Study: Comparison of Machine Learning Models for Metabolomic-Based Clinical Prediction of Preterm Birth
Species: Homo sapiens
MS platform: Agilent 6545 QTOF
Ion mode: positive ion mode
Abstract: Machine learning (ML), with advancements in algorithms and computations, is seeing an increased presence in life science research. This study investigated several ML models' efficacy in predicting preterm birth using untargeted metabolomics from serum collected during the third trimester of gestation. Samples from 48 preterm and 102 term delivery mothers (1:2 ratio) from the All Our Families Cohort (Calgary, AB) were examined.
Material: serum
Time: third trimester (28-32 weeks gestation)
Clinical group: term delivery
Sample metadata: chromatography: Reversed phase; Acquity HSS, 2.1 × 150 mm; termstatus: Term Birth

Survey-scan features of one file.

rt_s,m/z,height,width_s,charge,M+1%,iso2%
236,201.110,8.3e4,3,1,5,-
236,316.211,2.2e4,3,1,11,-
236,171.113,4.9e3,3,1,9,-
236,374.204,4.1e3,3,1,16,-
236,70.013,3.8e3,149,-,-,-
236,246.170,3.3e3,4,1,13,-
237,234.111,2.7e5,6,1,9,1
237,349.183,1.2e4,3,1,11,-
237,239.126,3.5e3,3,1,13,-
238,277.152,1.2e4,3,1,10,-
238,122.059,5.9e3,3,1,6,-
238,202.047,8.0e3,3,1,8,-
238,192.063,2.8e3,3,-,-,-
239,223.094,6.2e4,4,1,6,-
239,291.168,4.4e3,3,1,13,-
239,183.101,4.2e3,4,1,11,-
239,261.121,3.6e4,3,1,9,-
239,515.283,3.4e3,7,1,20,-
239,183.063,3.4e3,3,-,-,-
239,144.081,3.3e3,3,-,-,-
240,217.098,7.7e3,3,1,12,-
240,175.034,4.1e3,6,1,8,-
241,656.362,3.9e3,10,1,29,-
242,180.100,4.8e3,6,-,-,-
242,245.136,2.6e4,4,1,6,-
243,197.079,1.7e4,3,1,6,-
243,275.145,3.0e3,4,1,11,-
243,638.352,2.0e4,11,1,25,-
243,167.068,9.0e3,3,1,7,-
244,156.081,4.0e3,4,-,-,-
244,485.273,2.0e4,3,1,17,2
244,299.146,2.4e4,5,1,8,-
244,272.186,4.3e3,3,1,13,-
245,195.099,1.3e4,4,1,7,-
245,182.079,6.7e3,5,1,8,-
246,388.220,5.6e4,3,1,14,-
246,213.110,6.9e4,4,1,7,-
246,209.079,3.9e3,4,1,9,-
247,319.172,4.2e3,3,1,12,-
247,171.099,2.2e4,4,1,5,-
247,541.298,4.0e3,18,-,-,-
247,289.125,3.6e3,3,1,10,-
247,317.206,3.5e3,3,1,15,-
249,344.194,3.7e3,8,-,-,-
249,193.084,1.3e4,3,1,8,-
249,251.125,3.3e3,3,1,12,-
249,393.209,9.1e3,3,1,13,-
250,245.186,5.1e3,3,1,10,-
251,388.221,1.4e5,3,1,15,1
251,366.238,6.1e3,3,1,17,-
251,287.100,5.2e3,3,1,12,-
251,265.119,3.4e3,5,1,13,-
253,215.126,4.0e5,6,1,7,1
253,116.049,3.1e3,6,-,-,-
254,239.125,1.0e4,3,1,9,-
254,269.136,3.3e3,3,1,16,-
255,402.235,4.4e3,3,1,18,-
255,277.096,8.2e3,5,1,9,-
255,749.420,1.7e4,11,1,31,-
256,652.367,4.2e3,14,1,33,-
257,229.104,6.0e3,5,1,10,-
257,767.429,3.4e3,10,1,34,-
257,223.144,4.7e3,3,1,15,-
257,289.161,1.1e4,8,1,8,-
257,245.135,4.4e3,4,1,9,-
258,191.068,8.8e3,3,1,7,-
258,175.034,4.9e3,6,-,-,-
259,234.110,3.4e3,3,1,12,-
259,596.341,1.5e4,4,1,23,4
259,237.110,1.4e4,8,1,8,-
259,437.235,6.9e3,3,1,14,6
259,860.488,1.0e4,10,1,40,10
260,211.094,4.4e3,5,1,10,-
261,251.125,2.3e4,3,1,9,-
261,154.086,3.5e3,3,1,14,90
262,763.435,3.0e3,16,1,38,-
263,213.110,4.3e3,4,-,-,-
264,253.104,2.8e3,7,1,14,-
264,499.289,6.5e4,9,1,18,-
265,402.236,6.3e3,3,1,15,-
266,223.094,3.1e3,7,1,12,-
267,707.409,9.7e3,6,1,30,7
267,275.137,6.7e3,3,1,10,-
268,193.084,7.0e3,3,1,8,-
268,513.303,5.4e3,10,-,-,-
268,971.555,4.9e3,11,1,48,15
268,455.262,4.1e3,5,1,22,-
268,481.261,4.5e3,3,1,18,-
270,245.136,8.1e4,3,1,6,1
270,240.180,2.8e3,3,1,13,-
270,197.079,8.8e3,4,1,7,-
271,333.188,7.3e3,5,1,11,-
271,279.170,1.0e4,3,1,13,-
271,818.477,6.0e3,7,1,34,-
272,199.094,1.4e4,7,1,6,-
273,259.152,1.7e4,10,1,8,-
274,235.094,1.3e4,7,1,9,-
274,210.110,5.2e3,3,-,-,-
274,610.357,9.8e4,4,1,25,3
276,218.175,4.9e3,3,1,10,-
